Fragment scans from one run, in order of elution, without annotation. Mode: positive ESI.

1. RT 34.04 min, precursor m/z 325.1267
103.0545 19
105.0718 100
107.0881 27
109.0987 20
111.0400 16
113.0537 14
115.0527 26
117.0709 36
119.0841 56
125.1078 30
128.0621 60
129.0695 51
130.0728 19
131.0858 22
133.0623 11
133.0960 14
135.0458 13
141.0717 38
142.0723 26
143.0898 15
144.0876 46
145.0995 21
152.0605 17
153.0646 31
154.0749 30
155.0812 18
157.0990 32
167.0843 58
169.0963 19
178.0744 25
182.1028 26
183.0797 15
183.1121 20
187.1027 27
251.0998 18
282.2897 16

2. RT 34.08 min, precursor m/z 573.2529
100.0462 1
109.1002 1
110.0304 1
119.0849 1
123.0429 1
181.0855 1
197.0792 1
207.1245 1
217.1188 1
223.0916 1
253.1054 2
271.1119 4
272.1190 1
325.1288 3
343.1373 31
344.1400 8
429.2137 1
485.1987 3
501.2316 11
502.2319 3
503.2385 1
503.3191 1
573.2512 100

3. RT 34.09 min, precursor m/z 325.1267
105.0698 94
106.0676 40
107.0840 28
111.0415 9
115.0558 20
117.0709 57
121.0724 9
123.0836 24
128.0597 31
129.0694 100
130.0755 33
131.0839 46
141.0694 40
142.0743 10
143.0839 26
147.1156 17
158.0242 10
160.1171 14
164.0384 16
165.0973 30
169.0993 19
171.1090 17
172.9745 11
179.0835 10
181.0936 19
182.1095 15
183.0831 11
189.0714 10
193.1021 20
196.1214 17
198.0826 10
209.1365 11
215.0833 12
223.1415 15
238.1031 26
284.1048 9

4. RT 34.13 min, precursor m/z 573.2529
115.0759 2
123.0396 1
145.0637 1
149.0929 1
159.1201 1
227.0952 1
253.1047 2
256.0469 1
267.1354 1
271.1183 3
286.0747 1
289.1230 1
296.1190 1
310.1164 1
325.1212 3
331.1170 1
343.1364 35
344.1408 7
345.1329 1
367.1965 1
414.1762 1
429.2126 2
457.2090 1
485.1992 2
486.2049 1
501.2322 16
502.2360 3
503.3134 1
573.2513 100

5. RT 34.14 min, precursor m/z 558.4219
105.0703 10
109.0976 19
115.0746 63
117.0907 100
118.9749 10
121.1002 17
125.0618 23
143.0768 16
147.1144 15
151.0874 10
159.1174 17
163.1044 21
171.0798 15
191.0697 10
193.1416 12
199.1176 10
208.0784 14
208.8695 16
222.1211 10
227.0279 11
235.1487 16
237.1436 15
239.1031 19
243.1356 18
245.9074 12
283.2706 15
295.1624 13
305.1487 11
328.0615 11
334.9111 10
353.1851 14
387.2381 15
389.2425 12
419.1882 17
494.2669 26
543.3943 14

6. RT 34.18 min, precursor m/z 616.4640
100.0500 4
101.0970 5
107.0480 4
107.0817 5
109.0271 4
109.0984 9
111.0408 10
113.0598 6
115.0759 26
117.0901 100
118.0957 14
127.0738 4
133.0812 7
135.0779 6
136.0786 4
165.0900 4
171.1168 4
173.0595 4
175.1294 10
201.0873 17
215.0718 6
216.1054 5
231.1021 5
267.1353 4
279.0972 6
282.0153 5
307.1371 4
325.1293 6
333.1778 4
356.2020 4
372.8239 16
373.1291 4
393.2035 4
415.2520 4
456.1906 4
522.1169 4

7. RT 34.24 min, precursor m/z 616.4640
102.0649 5
107.0812 4
108.0924 3
115.0785 17
117.0908 100
118.0279 3
118.0990 4
126.0254 5
133.0869 4
150.0819 5
155.0886 4
157.1208 3
175.1305 16
193.1142 4
197.0789 3
201.0869 4
202.0836 4
209.1322 3
211.0899 3
217.1182 4
235.1342 4
239.1145 4
241.1325 3
249.1487 3
271.1177 4
273.1305 4
284.1198 4
292.1544 4
320.1932 3
325.1210 9
326.1335 3
372.8192 10
422.2192 3
457.2874 3
546.3069 4
587.2997 6

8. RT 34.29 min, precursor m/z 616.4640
100.0797 5
101.0937 13
115.0721 13
117.0894 100
124.0844 7
125.0918 10
127.0358 6
128.8358 6
131.0449 6
131.0814 10
133.0997 12
146.1087 13
171.1079 11
175.0302 7
175.1323 18
179.0894 8
181.0798 8
184.9584 6
201.0941 8
207.1444 6
227.1306 5
241.1578 6
251.1255 5
261.1496 10
262.1674 7
265.1572 6
271.1197 9
325.1299 8
329.1699 6
335.1642 6
367.8670 8
372.8209 11
380.1627 7
425.1548 10
453.2035 6
515.4207 5

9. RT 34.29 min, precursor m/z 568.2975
100.0469 100
101.0521 14
105.0719 9
109.1019 4
111.0504 4
119.0857 3
121.0621 6
123.0394 4
123.0746 6
125.0002 9
133.0968 5
138.0627 5
141.0530 5
143.0654 6
147.1157 4
151.0676 3
152.0760 3
163.1089 3
165.0691 4
167.0657 4
186.1009 4
193.0903 3
209.0673 3
220.1288 3
227.1335 5
229.1478 4
253.1103 6
285.1940 3
315.1398 3
325.1238 18
326.1224 4
333.0753 4
379.1499 3
381.1868 3
438.1820 4
511.2464 3

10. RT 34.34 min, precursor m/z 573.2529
100.0482 2
111.0807 2
115.0766 3
123.0409 1
133.0843 2
137.0552 1
149.0927 1
151.0485 1
155.0586 1
163.0683 1
165.0802 1
198.0789 1
212.0820 1
215.1291 1
232.1229 2
253.0995 2
255.1668 1
257.1490 1
263.1099 4
264.1021 1
271.1167 5
272.1175 3
275.1934 1
291.1081 1
325.1252 3
333.1396 1
333.2055 1
343.1385 34
343.3556 1
344.1400 10
346.1404 1
485.1902 1
501.2334 14
502.2286 6
503.2052 2
573.2517 100

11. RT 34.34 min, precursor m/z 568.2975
100.0476 100
101.0536 16
105.0694 7
107.0430 3
109.1005 3
113.0596 5
119.0870 3
121.0647 11
121.0950 3
131.0819 4
133.0861 7
138.0449 3
141.0541 5
155.0775 4
163.0121 3
163.1459 3
165.1188 4
173.0889 4
189.0885 3
192.0945 4
195.1182 7
196.1039 4
208.1186 4
212.1459 3
223.1034 7
271.1135 3
289.1211 5
305.1685 7
309.0739 3
309.2199 3
311.1534 3
325.1308 10
347.1942 3
371.1286 3
550.2388 3
568.3029 3

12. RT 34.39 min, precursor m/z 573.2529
103.0505 1
111.0388 1
115.0719 3
121.0970 1
137.0197 1
142.0636 1
152.0435 1
155.0695 2
166.0219 1
168.0611 1
177.0897 1
184.0720 1
236.1359 1
239.1312 2
253.0992 5
257.1115 1
271.1172 4
279.1584 1
281.1459 1
291.0957 1
291.1393 1
325.1256 3
329.1943 1
343.1357 37
344.1382 4
348.2302 1
352.2256 1
357.1751 1
429.2143 1
445.2647 1
485.1999 1
501.2307 16
501.3360 1
502.2261 3
503.3215 1
573.2523 100

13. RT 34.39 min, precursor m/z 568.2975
100.0476 100
101.0589 6
103.0744 3
105.0683 12
107.0797 4
114.0623 4
115.0760 3
117.0932 3
121.0651 19
123.1168 3
131.0812 4
133.0866 4
134.0884 3
137.1204 3
143.0704 9
147.0790 3
155.0756 3
159.1153 3
162.0963 3
167.1033 4
177.1107 2
184.0682 5
189.1273 2
193.0904 3
225.1297 2
231.1646 7
238.1717 3
271.1096 4
303.1742 3
315.1538 4
325.1296 8
423.1978 3
439.1803 3
447.2958 3
457.2171 3
513.2403 3

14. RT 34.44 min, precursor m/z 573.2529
100.0472 1
105.0713 1
107.0822 1
113.0212 1
115.0739 1
123.0377 3
133.0874 1
136.1088 1
171.0597 1
173.1329 1
177.1027 1
177.1626 1
207.1066 1
211.1074 1
253.1012 3
255.1738 1
263.1167 2
265.1432 1
271.1147 4
272.1105 1
291.0961 2
318.1903 1
320.1270 1
325.1374 2
343.1371 25
344.1396 7
369.1524 1
457.2118 1
485.2039 1
497.2243 1
501.2334 13
502.2380 4
503.2246 1
503.3153 2
553.2955 1
573.2524 100

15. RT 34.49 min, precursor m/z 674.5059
101.0971 7
109.1043 3
115.0741 24
117.0911 100
118.0956 10
131.0794 4
133.0868 13
134.0813 4
137.0539 2
157.1213 5
165.0607 2
175.1260 2
184.0682 2
215.1376 3
221.0869 3
231.1198 6
233.1657 3
239.1813 2
250.1416 4
349.1838 2
355.2292 2
360.2224 3
361.2045 3
383.2134 5
393.2718 3

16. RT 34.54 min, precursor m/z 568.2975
100.0475 100
101.0591 10
105.0692 11
109.1034 4
115.0780 6
119.0509 3
121.0616 5
122.0671 6
123.0892 5
125.0206 3
129.0604 3
133.0907 10
147.0768 3
149.0916 3
173.0946 4
183.0635 4
184.0741 3
185.0817 3
195.0601 3
197.0910 3
209.0882 3
209.1354 4
223.1128 3
227.1357 4
243.0984 3
247.1484 4
249.1708 3
252.1301 4
267.1385 3
271.1350 5
281.1873 3
301.1128 3
301.1885 3
315.1329 3
325.1285 8
477.3632 6

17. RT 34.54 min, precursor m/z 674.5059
100.0861 2
101.0599 6
101.0941 4
103.0412 2
105.0672 5
115.0757 32
117.0904 100
118.0938 10
124.0172 2
124.0446 2
133.0836 7
137.1107 3
139.0734 3
153.0900 2
175.1294 9
184.0735 21
185.0763 2
195.1056 3
201.1600 3
210.0977 2
231.1163 3
253.2468 3
271.1487 5
326.1245 3
328.1381 3
328.1990 2
359.1819 4
361.2200 3
381.1491 4
383.2226 5
393.2079 4
415.2072 3
538.3029 3
577.4128 5
616.2621 3
656.3556 4

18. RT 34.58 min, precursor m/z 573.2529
103.0510 1
105.0683 1
109.1018 3
111.1179 1
113.0567 1
123.0823 1
123.1147 1
165.0558 1
169.0522 1
175.0737 1
185.1293 1
209.0789 2
209.1344 1
210.0840 1
213.1115 1
223.1467 1
243.1047 1
253.1021 1
253.1410 1
261.1161 1
263.1051 1
265.1570 1
271.1144 5
272.1231 1
295.1313 1
325.1239 3
343.1347 31
344.1424 3
345.1291 1
393.2095 1
485.2020 3
487.2014 1
501.2269 13
502.2415 4
503.3094 2
573.2527 100

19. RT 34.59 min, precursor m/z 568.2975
100.0475 100
100.9971 3
101.0550 9
105.0679 4
109.0997 4
113.0615 4
121.0642 5
122.1057 3
123.0387 3
127.0685 5
133.0994 4
135.1125 3
147.0760 3
156.0866 3
159.1134 4
184.0703 4
185.1347 4
199.1090 5
207.0672 3
217.0888 2
221.0746 4
227.1398 4
239.1242 3
245.1228 3
245.1849 2
271.0990 3
284.2969 3
287.1460 3
299.1604 2
300.1417 4
323.1584 3
325.1262 14
326.1252 2
395.0833 3
482.2879 6
511.2202 4

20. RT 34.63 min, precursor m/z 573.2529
101.0585 1
109.0636 3
121.1049 1
133.0990 2
135.0383 1
136.1154 1
149.1017 1
175.1091 1
202.0991 1
217.1122 1
225.1591 1
234.1498 1
251.1069 1
253.1092 1
255.1694 1
265.1584 1
271.1156 7
272.1147 1
289.1297 2
311.1291 1
325.1215 3
327.0729 1
334.2198 1
343.1362 32
344.1408 5
345.1431 2
361.1315 1
413.1742 1
485.2084 1
487.2101 1
501.2316 15
502.2383 8
503.2378 1
503.3153 2
555.2868 1
573.2532 100

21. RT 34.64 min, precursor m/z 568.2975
100.0471 100
100.0960 3
101.0537 9
102.0629 4
105.0694 7
109.0987 3
115.0699 3
117.0895 2
123.0460 3
124.1170 2
135.1127 3
143.0687 2
152.1035 4
184.0694 3
191.0605 2
198.9707 3
199.0891 3
199.1176 3
239.0778 2
248.0722 2
253.0973 2
261.1126 2
271.1060 5
293.1301 2
293.2152 2
309.1703 3
313.1334 2
319.2036 5
325.1251 9
327.1244 2
349.1495 2
511.2446 3
537.4036 3

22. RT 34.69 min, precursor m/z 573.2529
101.0554 1
109.1072 1
121.0312 1
133.0853 2
135.1186 1
143.0441 2
174.0509 1
180.0750 1
181.0455 1
185.1306 1
197.1236 1
223.1124 1
243.1749 1
253.1098 2
254.0915 1
255.1750 1
265.1564 1
270.1338 1
271.1117 5
289.1209 1
303.1970 1
325.1241 5
326.1316 1
343.1365 32
344.1390 8
425.2274 1
442.2617 1
463.1925 1
485.1966 2
486.2093 2
501.2311 14
502.2353 4
503.2361 1
503.3249 1
514.2255 1
573.2514 100

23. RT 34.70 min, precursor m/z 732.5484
101.0942 2
109.0991 2
113.0575 3
115.0742 25
117.0909 91
118.0949 6
121.0646 2
122.0884 2
123.1203 2
125.0003 8
133.0879 3
155.1078 3
175.1314 4
184.0726 100
184.2358 2
185.0756 4
197.1179 3
207.1060 3
214.1104 2
227.1409 2
325.1352 3
421.2426 2
478.3221 2
552.4957 2

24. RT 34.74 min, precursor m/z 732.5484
101.0976 8
115.0745 12
117.0906 100
118.0942 9
133.0877 5
151.0484 2
155.0666 3
156.1319 3
159.1354 3
175.1326 12
177.0553 3
184.0737 71
185.0783 5
197.0797 3
227.1339 3
233.1722 4
271.1166 3
325.1208 3
498.3372 2

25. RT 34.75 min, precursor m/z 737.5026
271.1168 1
693.3959 1
737.5015 100

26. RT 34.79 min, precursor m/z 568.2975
100.0481 100
101.0579 22
107.0884 7
109.1000 3
117.0664 3
120.0845 4
133.0975 3
151.0341 3
152.0789 3
161.1295 5
173.1283 3
176.2273 3
184.0724 6
185.1380 3
194.0502 3
199.1162 3
203.1356 3
207.1059 3
209.1175 4
216.1423 4
217.0976 8
249.1836 4
250.0624 3
267.1662 4
273.1268 3
281.1479 4
291.1506 3
298.1284 3
325.1186 12
327.1398 3
357.1505 3
407.3059 4
441.2646 3
450.2109 4
485.2335 2
518.8459 3

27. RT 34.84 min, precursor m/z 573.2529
100.0491 1
107.0922 1
109.1046 2
133.0873 1
137.0961 1
145.0991 2
147.0451 1
159.1108 1
165.0828 1
181.0750 1
184.0708 1
185.1323 1
187.0977 1
201.0844 1
208.1090 1
215.1290 1
219.0332 1
225.1231 1
253.0978 4
271.1172 5
283.2714 1
289.1375 1
323.2262 1
325.1272 4
343.1363 35
343.2430 1
344.1384 5
345.1457 2
377.1443 1
429.1908 1
479.0620 1
485.2029 1
501.2259 13
502.2333 6
503.3026 1
573.2517 100

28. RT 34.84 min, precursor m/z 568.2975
100.0090 3
100.0482 100
100.0991 4
101.0551 32
103.0353 4
105.0689 15
107.0847 5
109.0981 4
111.0783 4
111.1095 5
112.8878 4
115.0736 7
122.0549 4
123.0774 3
131.0866 3
143.0733 4
151.0743 2
159.0779 3
165.0840 3
184.1195 3
201.0307 2
201.1417 3
203.1312 4
211.1019 3
215.0294 3
218.1101 2
251.0885 3
251.1674 3
262.1362 4
283.2569 3
325.1222 3
364.1429 4
392.1772 2
482.0498 3
525.2828 3
527.2198 2

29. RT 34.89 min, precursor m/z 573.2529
101.0581 2
105.0725 1
113.0584 1
119.0888 1
123.0479 1
135.0770 1
139.0709 2
149.0884 1
181.0525 1
183.1014 1
197.1203 1
215.1250 2
216.1255 1
221.1292 1
237.0977 1
241.1182 1
255.1320 1
255.1706 1
263.1761 1
265.1561 1
271.1147 5
283.2624 1
284.2704 1
292.1748 1
325.1263 3
343.1373 28
344.1391 5
345.1445 1
441.1099 1
485.2054 1
486.2096 1
501.2299 11
502.2362 4
503.2357 1
529.3293 1
573.2519 100

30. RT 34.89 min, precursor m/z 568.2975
100.0478 100
101.0592 34
105.0325 7
105.0686 4
107.0824 5
109.0959 9
113.0598 6
117.0563 6
123.0407 3
124.9364 15
140.0633 6
143.0645 4
149.1313 3
167.9761 4
169.0893 4
175.0003 4
177.1234 4
184.0935 3
188.1503 5
197.1634 5
207.1080 4
211.0974 4
232.0045 3
263.1801 3
273.1791 6
276.1148 4
279.1655 4
299.1620 4
299.2373 4
325.1345 7
325.1823 5
329.1793 3
373.2192 3
383.2163 4
509.1970 5
542.4139 3

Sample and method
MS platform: 6530 QTOF
Sample: run type: blank
Project: sildenafil 5 species in vitro 4 hours data.
Keywords: sildeanfil, meatoblism, 5 speicis
Accession: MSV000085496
